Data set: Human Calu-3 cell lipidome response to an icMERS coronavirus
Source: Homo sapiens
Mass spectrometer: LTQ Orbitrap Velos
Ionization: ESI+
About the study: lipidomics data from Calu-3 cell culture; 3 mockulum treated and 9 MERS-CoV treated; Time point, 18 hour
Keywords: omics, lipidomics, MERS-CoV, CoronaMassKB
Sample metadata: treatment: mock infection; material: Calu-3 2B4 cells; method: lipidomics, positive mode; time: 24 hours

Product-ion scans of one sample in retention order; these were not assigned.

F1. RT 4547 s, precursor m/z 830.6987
183.9556  100.00
594.7614  2.62
647.7202  2.29
668.8265  3.12
689.7874  10.99
698.8469  2.55
770.9088  5.47
787.8770  2.63
812.9778  14.98
813.9789  2.87

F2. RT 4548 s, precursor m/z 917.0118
589.6932  16.75
590.6751  10.89
603.8383  9.36
662.5963  9.94
802.8148  12.29
859.0105  10.44
881.4734  13.98
898.4536  21.91
899.1481  66.85
899.9986  100.00

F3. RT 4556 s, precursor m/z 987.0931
603.7189  68.12
628.5472  9.68
659.7052  13.50
661.7151  22.15
687.7233  51.78
901.8781  9.47
928.5734  13.61
952.3008  11.07
969.0129  47.03
970.0159  100.00

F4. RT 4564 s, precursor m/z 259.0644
88.9805  14.88
95.1262  17.26
147.1090  22.14
197.0628  13.49
199.1989  15.61
201.0698  10.97
214.9820  20.13
231.1885  9.99
241.2841  100.00
242.2404  58.35

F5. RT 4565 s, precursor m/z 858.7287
183.9968  100.00
574.5971  2.15
594.6084  3.48
602.6059  6.82
717.9453  2.03
798.7659  2.78
799.6242  2.47
822.7656  2.91
840.2301  3.63
840.9730  8.97

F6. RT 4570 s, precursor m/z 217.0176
111.1160  13.71
139.0533  5.41
155.0783  23.79
157.1283  75.20
173.1320  63.33
182.0885  15.93
183.1774  14.28
198.1138  9.89
199.1464  100.00
200.2014  8.39

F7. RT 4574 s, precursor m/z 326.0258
152.0617  4.94
153.0698  18.03
215.0256  8.75
223.9780  7.28
224.9787  100.00
229.1007  6.37
233.0360  21.46
251.0465  13.18
266.0054  24.88
266.9893  69.73

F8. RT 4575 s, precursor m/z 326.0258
124.1650  8.20
183.1888  9.14
266.0626  16.19
266.9836  9.98
268.1919  10.85
280.2859  14.62
290.3452  11.08
291.2302  11.44
308.3074  100.00
309.3546  17.83

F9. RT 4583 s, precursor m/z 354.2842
103.0070  100.00
175.0274  49.27
192.2216  2.49
222.2314  4.31
262.2169  2.69
294.1418  3.03
300.2884  2.17
308.3115  2.57
336.2876  21.23
337.3221  31.10

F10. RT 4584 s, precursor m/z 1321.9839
625.1710  25.61
684.5673  17.99
709.7726  23.56
940.0186  14.55
1249.4500  16.86
1262.3899  29.51
1285.8143  21.67
1303.4913  100.00
1304.4902  64.94
1313.7095  16.81

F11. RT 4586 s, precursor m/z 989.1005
603.6629  26.73
605.6015  17.56
689.6419  74.67
690.6548  13.22
806.6619  23.68
891.1699  14.53
904.6097  17.94
911.6518  17.43
970.9009  100.00
971.9426  76.87

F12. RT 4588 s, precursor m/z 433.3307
85.0620  45.61
99.1335  24.48
127.0838  55.71
141.0945  91.94
148.9783  29.59
275.1122  86.87
289.0735  100.00
307.1945  30.91
415.4757  83.64
416.4857  26.25

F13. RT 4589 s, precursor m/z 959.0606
576.6309  14.20
631.7230  21.06
646.9761  13.43
659.7476  25.56
796.5807  13.38
874.4504  16.58
901.3325  27.33
923.8797  18.64
941.0142  81.27
942.1388  100.00

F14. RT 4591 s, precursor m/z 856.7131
183.9790  100.00
573.5727  3.92
592.4525  3.99
599.6672  5.28
796.7878  9.20
797.8196  20.24
798.8464  4.50
820.8981  4.78
838.0867  3.90
838.9296  14.23

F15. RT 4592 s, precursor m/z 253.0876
137.1088  6.95
151.1965  5.77
169.1207  13.02
192.9890  64.99
195.1961  12.94
196.2014  12.24
211.0578  100.00
217.2466  11.18
235.1941  75.59
236.2688  10.06

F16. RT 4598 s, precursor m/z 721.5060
184.0732  100.00
185.0770  7.80

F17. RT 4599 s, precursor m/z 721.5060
184.0403  99.43
479.5225  18.07
647.6544  17.45
658.5697  17.89
661.4263  62.25
663.0167  19.39
679.6285  17.64
702.7589  59.73
703.7792  100.00
704.7532  26.47

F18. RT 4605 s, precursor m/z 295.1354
100.1291  31.22
116.9678  29.32
123.0805  50.48
123.1159  35.97
149.1314  50.59
178.9734  100.00
180.9168  52.74
207.0984  38.74
277.1617  31.92
277.2110  98.10

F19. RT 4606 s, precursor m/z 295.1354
123.0890  12.71
137.1249  10.33
235.1830  20.41
239.1859  6.58
249.2527  14.92
253.1945  8.61
259.2235  16.02
267.3087  8.57
277.1983  100.00
278.2892  12.92

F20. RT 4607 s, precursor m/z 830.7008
184.0126  100.00
184.7957  3.13
566.4454  2.84
647.7664  2.36
689.8472  7.59
771.7268  3.35
772.8981  2.41
787.7442  2.71
812.4119  2.91
813.1361  10.50

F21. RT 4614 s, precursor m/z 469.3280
329.2443  100.00
330.3112  19.73
409.2892  49.84
410.2823  10.16
411.3544  13.73
427.2704  10.11
433.4012  13.34
450.3223  13.69
451.4089  92.17
452.4253  15.61

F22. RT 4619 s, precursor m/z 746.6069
183.9744  100.00
482.4409  3.57
603.4879  3.32
605.6215  66.11
606.5841  2.45
684.9511  2.73
703.6243  19.65
704.6588  4.19
728.8491  11.54
729.7620  6.34

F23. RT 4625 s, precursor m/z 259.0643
156.9350  16.61
159.0460  21.09
161.0592  39.97
185.1813  16.20
199.1012  26.68
215.0888  21.22
217.1920  49.00
223.1212  16.98
241.1627  100.00
242.1097  51.27

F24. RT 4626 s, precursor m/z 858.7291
183.9655  100.00
185.0349  3.06
196.0806  2.13
594.6743  4.99
622.8361  4.70
675.9219  2.77
798.6696  2.83
823.0790  2.53
840.7429  6.07
841.7920  3.33

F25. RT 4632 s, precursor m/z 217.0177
111.0483  19.09
115.0836  7.10
122.8568  8.73
157.0865  100.00
157.9370  27.17
172.0291  3.81
173.1370  53.47
174.9861  9.77
199.2141  80.42

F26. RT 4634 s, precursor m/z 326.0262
184.1789  12.52
251.1832  28.47
265.9037  44.41
268.2401  29.17
284.2849  28.37
290.2451  17.42
291.3596  14.64
298.3498  15.62
308.3248  100.00
309.3143  27.22

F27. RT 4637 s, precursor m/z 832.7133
184.0302  100.00
355.2347  7.68
575.7250  3.63
649.8111  3.03
702.8415  3.12
705.8148  2.84
747.5991  7.24
772.6310  4.50
815.1171  18.44
815.9407  6.26

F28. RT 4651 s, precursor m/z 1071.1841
685.8422  24.10
900.9225  19.27
997.1104  23.75
1011.1111  28.27
1012.9013  21.57
1034.9495  34.30
1039.6774  36.39
1052.4581  25.69
1053.3031  33.31
1054.0951  100.00

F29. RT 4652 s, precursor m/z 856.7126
183.9941  100.00
592.5536  4.34
599.5981  6.15
600.5637  4.43
771.6680  5.45
796.6703  16.21
797.7915  23.69
798.6812  7.93
838.0273  7.06
838.9347  8.31

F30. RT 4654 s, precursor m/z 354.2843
102.9982  100.00
175.1209  54.64
336.3412  17.10
337.2373  40.09

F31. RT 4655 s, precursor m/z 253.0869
59.0556  5.20
138.1214  8.61
169.0566  8.31
192.9116  76.51
195.0104  20.65
207.1721  8.70
210.9742  100.00
217.1763  18.13
235.1463  97.80
236.1793  10.02

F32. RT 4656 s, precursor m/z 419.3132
127.1242  68.41
149.0577  23.25
275.1114  100.00
289.1954  17.47
293.2194  40.75
359.3683  33.28
361.3302  15.42
363.1894  19.62
401.3900  78.47
402.3704  34.96

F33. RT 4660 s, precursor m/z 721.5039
184.0731  100.00
185.0774  7.35
197.9743  2.65
338.3769  32.84
339.3798  7.81
340.4185  2.54
566.6220  12.00
567.6262  9.27
632.7040  11.50
633.7081  5.33

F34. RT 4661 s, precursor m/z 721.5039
184.0559  43.41
338.3691  98.00
566.6864  77.34
567.7031  100.00
576.8490  14.34
590.8060  14.01
632.7711  50.00
633.7003  23.00
661.5005  20.74
703.4709  46.51

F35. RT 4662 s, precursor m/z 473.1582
116.9677  15.22
181.0829  9.02
195.0357  100.00
237.0829  21.25
305.0936  22.53
347.3946  6.04
361.1559  79.15
406.7209  6.25
417.2186  88.53
441.1868  6.59

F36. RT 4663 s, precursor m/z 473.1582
237.0226  80.47
389.3915  4.30
391.3044  4.05
413.3667  5.29
415.2051  6.81
417.2302  100.00
438.1779  5.92
454.4269  4.19
455.4599  27.37
456.4066  6.77

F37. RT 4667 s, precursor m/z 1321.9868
746.0569  42.02
916.5735  39.98
995.9658  46.84
1178.3969  55.99
1239.3844  41.94
1244.4662  35.53
1261.4022  36.60
1262.5771  70.40
1303.7900  100.00
1304.6068  82.27

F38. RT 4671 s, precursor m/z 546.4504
447.3492  33.59
461.3268  17.74
462.2935  8.39
485.5509  10.94
487.5843  6.65
488.3945  7.93
510.7433  13.16
527.7455  6.65
528.4534  34.96
529.4782  100.00

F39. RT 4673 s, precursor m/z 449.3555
141.1554  37.70
142.1399  35.60
143.1452  15.82
290.2297  27.32
291.1603  35.91
308.2408  20.18
309.2674  24.79
389.4066  34.86
431.4045  100.00
432.3392  23.40

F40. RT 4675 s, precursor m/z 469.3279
137.0928  8.43
329.2248  100.00
330.2529  14.86
395.4060  8.10
409.3351  27.14
409.9693  9.08
411.2290  20.08
427.4756  10.68
451.5196  62.99
452.5385  40.18

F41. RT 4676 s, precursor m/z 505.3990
401.4953  12.52
431.5291  9.69
445.3464  11.47
447.4278  23.86
459.6694  9.34
487.4882  100.00
488.4932  14.77
489.4170  9.48
496.6976  13.49
497.4709  14.20

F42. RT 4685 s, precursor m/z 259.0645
144.9570  11.41
156.9996  11.57
177.1526  14.31
200.2121  12.46
203.1647  10.31
211.1183  11.54
216.1523  14.67
217.1678  24.04
230.8429  11.57
241.2441  100.00

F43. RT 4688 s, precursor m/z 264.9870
95.0853  3.90
97.1010  3.46
109.1010  4.01
149.1326  3.29
221.9926  6.68
222.9769  100.00
223.9782  72.66
224.9790  26.51
247.2422  4.90
264.9870  27.54

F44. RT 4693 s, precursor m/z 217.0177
59.0911  29.22
99.9962  6.64
115.0426  21.35
129.0590  5.45
147.1249  10.57
155.1655  39.99
157.0266  96.63
173.0646  75.68
199.0401  100.00
200.1357  14.54

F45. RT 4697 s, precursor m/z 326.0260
111.0428  9.29
244.0190  8.38
251.1473  7.57
252.1797  10.44
265.9472  30.86
267.1322  20.28
268.1886  10.41
307.2674  18.29
308.2639  100.00
309.2187  27.71

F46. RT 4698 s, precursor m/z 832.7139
183.9999  100.00
185.0856  5.93
300.3108  10.76
355.1686  3.51
747.7994  5.66
769.5964  2.85
773.0618  2.77
773.7753  8.37
815.0078  11.13
816.0861  6.43

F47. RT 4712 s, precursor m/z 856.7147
184.0955  100.00
573.4241  9.69
599.7884  6.90
771.8680  8.17
796.2182  6.54
796.9755  9.66
797.8488  27.22
798.6961  9.03
838.9188  11.51
839.6534  9.55

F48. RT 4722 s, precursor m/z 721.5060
183.9859  52.44
632.6961  11.87
635.3037  13.49
661.6680  45.19
679.7386  19.23
684.7908  14.11
693.2198  11.52
702.8864  24.72
703.7617  100.00
704.8062  20.48

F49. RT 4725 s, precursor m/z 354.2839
103.0277  100.00
175.0824  58.11
294.2633  2.16
295.3299  2.12
319.3313  4.73
336.2589  22.66
337.2687  44.07

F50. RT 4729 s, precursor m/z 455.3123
315.2363  14.03
373.1085  19.07
381.2813  16.41
395.2877  42.24
397.3543  22.19
413.3321  13.62
419.4054  27.29
437.3740  100.00
438.5114  28.27
446.9975  16.83

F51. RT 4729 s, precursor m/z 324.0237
222.9767  21.40
238.9994  3.58
264.0031  40.67
264.9871  100.00
306.1689  2.34

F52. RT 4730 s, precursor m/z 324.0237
227.2656  11.26
232.1874  9.99
250.3085  11.84
264.1514  46.17
265.1608  10.44
266.0286  9.25
296.2517  9.69
305.3658  27.98
306.2892  100.00
307.2150  49.44

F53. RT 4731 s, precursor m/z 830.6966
184.0095  100.00
574.5969  3.45
647.6153  3.28
689.7612  11.32
745.3508  3.49
770.9930  3.94
772.0967  3.77
773.7620  3.23
794.9690  4.04
812.8654  12.10

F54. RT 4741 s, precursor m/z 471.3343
270.3282  28.22
271.3209  40.23
331.3098  28.98
383.2970  20.48
411.3291  41.16
413.2982  25.77
452.5529  18.61
453.4893  100.00
454.5161  43.01
462.5449  24.43

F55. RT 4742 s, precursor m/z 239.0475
133.0640  12.14
151.1448  8.09
179.1097  63.57
181.0534  8.36
182.2256  12.61
196.0975  34.42
197.1561  47.17
203.2398  17.58
207.2248  7.43
221.1939  100.00

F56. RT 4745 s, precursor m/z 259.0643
115.0159  7.53
117.0195  6.39
122.0325  9.16
148.1429  7.76
155.9211  7.78
156.9563  7.82
199.0849  13.10
216.9325  26.15
241.1973  100.00
242.1838  20.51

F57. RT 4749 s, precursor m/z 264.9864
95.0852  3.91
97.1010  3.49
109.1010  3.32
135.1171  4.06
221.9925  7.38
222.9766  100.00
223.9779  80.86
224.9787  26.90
247.2422  7.12
264.9868  40.60

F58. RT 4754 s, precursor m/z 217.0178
59.0678  3.06
97.0375  2.99
147.1586  3.40
155.0796  37.45
157.1103  100.00
157.9857  2.41
161.1357  4.42
173.1824  27.27
199.1443  33.03
200.2339  7.42

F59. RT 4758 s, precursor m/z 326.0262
209.1669  7.73
234.2776  7.72
266.0293  32.64
267.1322  12.01
268.2033  12.35
284.2827  7.66
291.2787  12.40
307.2737  19.75
308.3422  100.00
309.2963  27.32

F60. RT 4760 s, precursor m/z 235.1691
123.0906  9.32
151.1291  4.30
157.0128  4.50
177.0862  4.01
193.0852  100.00
193.9213  4.05
199.1781  7.48
207.0546  19.59
217.1569  53.86
218.1667  9.38
